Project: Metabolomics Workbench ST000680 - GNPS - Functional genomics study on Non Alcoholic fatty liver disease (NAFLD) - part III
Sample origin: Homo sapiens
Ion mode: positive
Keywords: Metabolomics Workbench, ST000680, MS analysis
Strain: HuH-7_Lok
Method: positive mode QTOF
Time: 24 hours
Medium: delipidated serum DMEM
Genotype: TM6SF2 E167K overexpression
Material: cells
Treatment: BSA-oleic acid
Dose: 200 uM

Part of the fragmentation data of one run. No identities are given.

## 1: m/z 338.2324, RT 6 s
strong (>30%): 59.0627
medium (5-30%): 60.0662 60.0827 149.0198 255.1494 279.1561 296.9604
weak (<5%): 192.9051 205.0820 214.9537 256.9657 279.0906 280.1017 293.1915 296.1925 296.2135 320.1966 321.2115

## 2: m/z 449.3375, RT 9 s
strong (>30%): 59.0632 449.3372
medium (5-30%): 171.1505 366.2005 389.0788 432.3087
weak (<5%): 88.1075 88.1155 127.0901 284.9296 284.9689 286.8830 298.9460 348.1818 388.9368 389.0496 414.3016

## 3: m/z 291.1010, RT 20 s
strong (>30%): 245.0878
medium (5-30%): 116.0127 142.0635 144.0066 162.0163 170.0572 188.0681
weak (<5%): 58.9945 84.0793 86.9876 127.0178 130.0822 162.0704 198.0506 198.9709 199.0821 256.0568 273.0819

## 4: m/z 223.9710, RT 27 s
strong (>30%): 223.9702
medium (5-30%): 73.0664 131.1051 207.1592
weak (<5%): 57.0359 59.0514 89.0627 94.9272 110.0970 112.8934 117.0960 136.0738 151.0973 165.9874 205.9579 205.9818 206.9436 207.1007

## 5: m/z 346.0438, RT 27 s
strong (>30%): 346.0460
medium (5-30%): 165.9660 181.9621 247.9542 254.2495
weak (<5%): 91.0551 137.0954 165.9879 166.9475 245.9572 247.9131 263.9267 263.9580 264.0395 301.9341 311.1875 328.0264 329.0066

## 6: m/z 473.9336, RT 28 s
strong (>30%): 195.9761 375.9554 473.9334
medium (5-30%): 136.9407 165.9667 180.0016 222.9877 277.9791 293.9601 309.9115 316.9253 373.9819 376.0385 376.0929 376.1184 391.9178 391.9488 439.2594

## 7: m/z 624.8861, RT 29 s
strong (>30%): 346.9267 425.1400 624.8830
medium (5-30%): 166.9521 218.9415 294.9437 316.9137 330.9519 346.9580 362.9566 428.9260 445.0005 497.0007 526.8964 526.9338 527.0248 527.0783 564.8687

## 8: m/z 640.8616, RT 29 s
strong (>30%): 425.1374 542.8711 542.9239
medium (5-30%): 251.0262 264.9271 346.9246 360.9661 378.9364 444.9083 444.9812 453.1585 454.1746 542.8965 543.0145 580.8309 580.8802 581.1345 596.9189

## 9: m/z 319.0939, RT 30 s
strong (>30%): 136.9401 138.9371 220.9410 236.9135
medium (5-30%): 94.9290 122.9250 132.0989 133.1034 150.1129 151.1173 176.8789 218.9430 220.9011 234.9191 237.1480 274.2648 274.9075 275.2733

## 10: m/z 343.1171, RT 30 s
strong (>30%): 343.1155
medium (5-30%): 213.0522 245.1107 261.1058 263.1511 302.1436
weak (<5%): 137.0363 153.0305 163.0755 176.0916 180.0537 212.0365 223.9657 246.1170 261.0359 261.1242 269.0724 269.1037

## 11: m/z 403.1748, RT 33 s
strong (>30%): 119.0492 265.1029 283.1169
medium (5-30%): 129.0542 147.0702 223.0262 249.1064 267.1097 305.0860 305.1210 320.9383 321.1530 342.8849 368.2173 385.1603 385.1764 385.2864 387.1924

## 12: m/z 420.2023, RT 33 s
strong (>30%): 119.0489 265.1081 283.1183 403.1721 420.2024
medium (5-30%): 129.0539 137.0589 147.0645 267.1190 385.1647
weak (<5%): 69.0346 91.0551 105.0709 111.0433 249.1096 322.0574 385.3549 402.1605

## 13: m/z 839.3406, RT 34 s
strong (>30%): 425.1363 453.1668
medium (5-30%): 839.3391

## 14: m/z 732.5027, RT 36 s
strong (>30%): 318.2999 453.1652 454.1699
medium (5-30%): 732.5060

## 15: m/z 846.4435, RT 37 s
strong (>30%): 415.2102 432.2367
medium (5-30%): 119.0858 281.1380 846.4387
weak (<5%): 135.0801 295.1155 397.2012

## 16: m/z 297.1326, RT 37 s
strong (>30%): 133.0654 297.1364
medium (5-30%): 105.0715 149.0236 150.0277 279.1233 280.1632
weak (<5%): 69.0360 79.0552 107.0861 122.0269 129.0577 147.0679 151.0766 205.0884 206.0874 279.1968 279.2323

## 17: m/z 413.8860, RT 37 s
strong (>30%): 88.1123 133.0647
medium (5-30%): 263.1233 397.1617

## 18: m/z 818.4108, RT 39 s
strong (>30%): 415.2122 432.2382 818.4172
medium (5-30%): 119.0872 281.1368 387.1864 404.2104
weak (<5%): 135.0819 267.1222 295.1200 331.1211 331.1455 397.1997 404.2727 453.1651 454.1654 801.3929

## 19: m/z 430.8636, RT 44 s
strong (>30%): 133.0649 297.1332
medium (5-30%): 279.1218 415.2102
weak (<5%): 105.0734 107.0856 111.0444 119.0862 129.0570 134.0671 135.0813 147.0630 151.0763 281.1315 331.2433 396.1926 413.1870 414.1955

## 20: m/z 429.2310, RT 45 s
strong (>30%): 119.0842 133.1029 313.1192 369.1806
medium (5-30%): 133.0643 175.0140 257.0561 277.1066 279.1258 295.1260 331.1242 369.1234 411.1838 411.3188
weak (<5%): 59.0624 83.0512 231.0780 412.2324

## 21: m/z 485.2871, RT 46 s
strong (>30%): 485.2810
medium (5-30%): 71.0622

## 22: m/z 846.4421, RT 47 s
strong (>30%): 415.2115 432.2383
medium (5-30%): 119.0857 281.1376 846.4406
weak (<5%): 135.0805 295.1174 397.1998

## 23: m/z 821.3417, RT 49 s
strong (>30%): 453.1673
medium (5-30%): 407.1380 437.1917 821.3464
weak (<5%): 407.1822

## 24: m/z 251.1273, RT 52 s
strong (>30%): 133.0647 149.0218 251.1287
medium (5-30%): 105.0710 177.0531 198.1124 216.1168 234.1418
weak (<5%): 77.0390 79.0558 83.0557 121.0271 151.0695 164.0799 205.1197 209.1301 215.1351 233.1827

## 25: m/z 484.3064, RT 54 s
strong (>30%): 88.1126 484.3057
medium (5-30%): 467.3549
weak (<5%): 57.0715 71.0895 89.0630 100.1145 133.0857 157.1586 177.1118 195.1276 201.1809 230.2441 245.2126 283.1700 391.3018 391.3230 482.7724

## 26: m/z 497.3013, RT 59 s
strong (>30%): 497.3065
medium (5-30%): 101.1068 377.1345 436.9325 437.1920 480.3646
weak (<5%): 59.0630 99.0903 129.1036 163.1082 186.0784 197.1923 218.9356 229.0568 363.1304 377.1108 436.9706 437.2509

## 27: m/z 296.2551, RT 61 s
strong (>30%): 149.0230
medium (5-30%): 205.0838 279.1558 296.2552
weak (<5%): 121.0284

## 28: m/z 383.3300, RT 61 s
strong (>30%): 383.3274
medium (5-30%): 301.1398
weak (<5%): 71.0622 81.0710 97.1059 119.0862 133.0630 135.1241 208.1670 239.1783 249.1108 317.1144 322.9896 325.2802 365.1709 365.3166 366.2833 366.2933

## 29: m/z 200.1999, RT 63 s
strong (>30%): 98.9754 200.2004
medium (5-30%): 54.9883 140.0017 158.9958 159.0324
weak (<5%): 57.0714 71.0895 71.9561 74.0613 88.0773 99.0088 102.0932 141.0015

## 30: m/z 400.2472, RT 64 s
strong (>30%): 88.1127 400.2485
medium (5-30%): 133.0670 318.1121
weak (<5%): 88.0736 91.0566 101.0956 120.0892 199.0712 233.1077 233.1217 237.1670 249.1166 300.1607 328.3040 344.1347 364.2603 364.2832
